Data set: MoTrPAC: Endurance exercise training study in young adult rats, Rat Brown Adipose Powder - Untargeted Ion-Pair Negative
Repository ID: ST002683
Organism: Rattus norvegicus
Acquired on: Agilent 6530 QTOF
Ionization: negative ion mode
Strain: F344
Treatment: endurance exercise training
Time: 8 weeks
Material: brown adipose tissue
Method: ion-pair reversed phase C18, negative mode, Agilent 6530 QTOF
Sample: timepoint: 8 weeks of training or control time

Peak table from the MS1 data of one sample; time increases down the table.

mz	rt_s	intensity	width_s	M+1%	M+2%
720.109	572	2.5e3	5	-	-
222.952	573	3.0e3	13	-	-
673.053	574	9.1e3	6	21	10
695.034	574	4.5e3	6	-	-
610.058	574	4.0e3	5	23	-
381.009	574	2.4e3	20	-	-
467.092	575	5.6e3	6	49	22
225.927	575	4.3e3	17	-	-
299.007	575	2.7e3	39	-	-
618.085	576	1.1e4	6	25	12
219.978	576	4.2e3	12	-	-
486.877	576	2.4e3	19	-	-
402.011	577	3.2e3	6	25	-
401.899	577	2.6e3	10	-	-
571.854	577	2.4e3	11	-	-
143.991	578	4.1e3	14	-	-
404.150	578	2.8e3	5	-	-
834.980	579	4.5e3	7	-	-
876.255	579	2.4e3	6	48	-
1161.099	580	1.2e4	5	43	15
665.063	580	9.2e3	6	-	-
682.128	580	8.5e3	12	27	-
750.001	580	8.5e3	7	26	-
659.009	580	5.0e3	7	19	-
1183.083	580	4.8e3	5	40	-
382.101	580	4.0e3	6	-	-
656.032	580	3.1e3	6	-	-
662.049	580	3.1e3	6	-	-
905.128	580	2.9e3	5	40	-
919.957	580	2.7e3	6	-	-
1177.068	580	2.4e3	4	50	-
135.030	581	2.7e3	5	-	-
590.091	582	9.7e3	8	21	7
788.068	582	6.5e3	5	33	12
810.052	582	4.0e3	5	32	-
245.022	583	8.0e3	5	-	-
1001.090	583	6.2e3	5	49	14
1023.070	583	4.5e3	5	37	13
207.014	583	2.5e3	6	-	-
984.038	584	6.4e3	5	-	-
962.066	584	6.3e3	5	35	-
806.998	584	4.3e3	7	-	-
526.996	584	4.1e3	6	-	-
115.004	584	3.7e3	5	-	-
242.048	584	3.7e3	6	-	-
1006.031	584	2.9e3	5	-	-
846.021	584	2.7e3	5	-	-
487.974	585	1.0e4	6	22	-
509.955	585	5.3e3	6	24	-
424.978	585	4.3e3	6	-	-
678.097	585	3.4e3	5	39	27
594.934	585	2.9e3	5	-	-
193.171	585	2.5e3	30	-	-
59.015	586	8.4e3	14	-	-
504.077	586	2.6e3	5	-	-
827.046	587	1.1e4	5	28	13
137.039	587	6.2e3	5	-	-
849.029	587	4.7e3	5	-	-
1146.070	587	3.6e3	4	27	-
375.226	587	2.5e3	8	-	-
697.147	587	2.3e3	13	-	-
764.051	588	8.0e3	4	-	-
457.016	588	7.6e3	4	-	-
442.065	588	5.5e3	4	24	-
369.277	588	5.3e3	7	20	-
862.018	589	1.0e4	4	26	-
959.985	589	8.5e3	4	-	-
500.963	589	2.4e3	5	-	-
938.001	590	6.9e3	4	-	-
670.049	590	3.8e3	5	-	-
444.024	590	2.7e3	6	-	-
456.810	590	2.5e3	3	-	-
692.030	590	2.3e3	7	-	-
194.928	591	9.9e3	6	-	-
1001.984	591	6.4e3	4	25	-
904.018	592	8.7e3	5	-	-
760.073	592	3.9e3	5	37	-
800.037	592	3.4e3	4	32	-
926.001	592	3.1e3	5	28	-
1068.120	592	2.4e3	5	56	-
806.050	593	1.1e4	5	23	13
696.144	593	9.0e3	12	-	-
768.104	593	3.1e3	6	-	-
891.028	593	3.1e3	4	-	-
662.102	594	9.6e3	6	28	-
540.054	594	5.5e3	6	20	-
765.062	594	5.1e3	8	-	-
725.098	594	5.1e3	7	24	-
749.095	594	4.7e3	6	-	-
1004.113	594	4.2e3	5	33	-
1189.112	594	3.6e3	5	38	-
424.125	594	3.3e3	6	27	-
1026.095	594	2.9e3	4	-	-
1011.183	594	2.8e3	5	39	-
771.076	595	1.0e4	7	30	26
338.989	595	5.2e3	6	-	-
523.989	596	9.5e3	6	18	-
766.020	596	5.0e3	4	-	-
1089.130	596	4.8e3	5	47	-
1157.093	596	4.3e3	5	45	-
545.973	596	4.1e3	6	-	-
1129.097	596	3.7e3	6	39	-
657.057	597	7.2e3	7	21	-
1021.091	597	6.6e3	5	38	15
441.040	597	6.0e3	7	-	-
530.007	597	4.9e3	7	14	-
594.061	597	4.2e3	6	31	-
525.947	597	2.9e3	5	-	-
868.067	597	2.8e3	6	-	-
787.997	597	2.8e3	5	25	-
973.001	597	2.5e3	5	-	-
1003.973	597	2.5e3	6	27	-
1043.073	597	2.4e3	5	-	-
969.098	597	2.3e3	5	-	-
918.998	598	5.8e3	6	28	-
617.959	598	5.7e3	8	14	-
526.967	598	4.2e3	8	-	-
891.003	598	3.4e3	4	-	-
980.931	598	2.5e3	5	-	-
780.036	599	3.7e3	6	20	-
550.903	599	2.7e3	6	-	-
553.903	599	2.7e3	8	-	-
673.969	599	2.6e3	9	32	51
353.005	600	4.0e3	6	-	-
640.031	600	3.6e3	6	20	-
702.937	600	2.7e3	13	-	-
662.014	600	2.7e3	6	-	-
191.020	601	7.8e3	8	10	-
275.998	601	3.2e3	5	-	-
674.084	602	2.6e3	8	41	-
805.146	603	3.3e3	6	60	22
1089.186	604	3.6e3	5	39	-
389.079	604	2.6e3	6	-	-
1111.169	604	2.6e3	5	-	-
706.121	605	3.5e3	7	37	18
803.839	607	4.4e3	12	39	-
493.107	608	7.5e3	6	33	24
942.247	612	8.8e3	6	45	22
399.099	612	5.2e3	6	-	-
644.146	612	2.7e3	5	30	-
124.984	613	8.0e3	20	-	-
455.098	613	5.8e3	6	24	-
964.230	613	2.7e3	6	59	-
338.989	613	2.3e3	7	-	-
326.193	614	4.9e3	37	-	-
467.182	615	3.6e3	7	-	-
141.017	617	4.0e3	30	-	-
161.913	622	3.4e3	36	-	-
443.252	622	2.9e3	6	-	-
345.134	624	9.0e3	6	-	-
143.991	624	4.3e3	18	-	-
311.050	624	2.3e3	4	-	-
285.072	625	4.0e3	5	-	-
303.083	626	8.2e3	6	11	-
325.065	626	4.3e3	5	-	-
493.105	631	2.6e3	8	-	-
656.831	632	6.5e3	9	-	-
741.808	632	6.0e3	9	-	-
826.786	632	3.5e3	13	-	-
735.792	632	2.4e3	13	-	-
571.853	633	8.7e3	9	-	-
600.066	634	1.2e4	5	23	-
798.234	634	9.5e3	5	44	12
685.044	634	6.7e3	5	29	-
883.213	634	4.7e3	5	51	18
231.943	634	4.7e3	11	-	-
509.139	634	4.3e3	6	23	-
795.259	634	4.3e3	5	49	14
130.944	634	4.2e3	6	-	-
1081.379	634	4.0e3	4	58	-
770.021	634	4.0e3	5	-	-
968.188	634	3.0e3	5	-	-
764.004	634	2.8e3	7	30	-
854.999	634	2.6e3	5	-	-
512.115	635	5.7e3	6	19	-
594.049	635	4.1e3	6	-	-
1053.164	635	3.3e3	5	-	-
530.037	635	3.1e3	5	-	-
509.072	635	2.9e3	5	-	-
679.028	635	2.7e3	6	-	-
443.064	635	2.6e3	5	-	-
527.045	635	2.4e3	8	-	-
486.876	636	9.1e3	9	-	-
401.898	636	8.2e3	10	-	-
316.921	636	7.1e3	11	-	-
225.926	636	6.6e3	10	-	-
597.090	636	2.4e3	6	-	-
650.814	636	2.4e3	27	-	-
889.862	636	2.4e3	9	-	-
612.947	637	6.4e3	11	-	-
634.930	637	4.2e3	9	-	-
719.907	637	3.8e3	13	-	-
395.881	637	3.6e3	11	-	-
804.885	637	3.3e3	11	-	-
565.838	637	3.0e3	25	-	-
347.149	638	7.6e3	5	25	-
991.115	638	3.4e3	4	38	-
877.924	639	8.8e3	6	25	15
962.902	639	6.6e3	5	18	-
1108.003	639	3.9e3	6	30	-
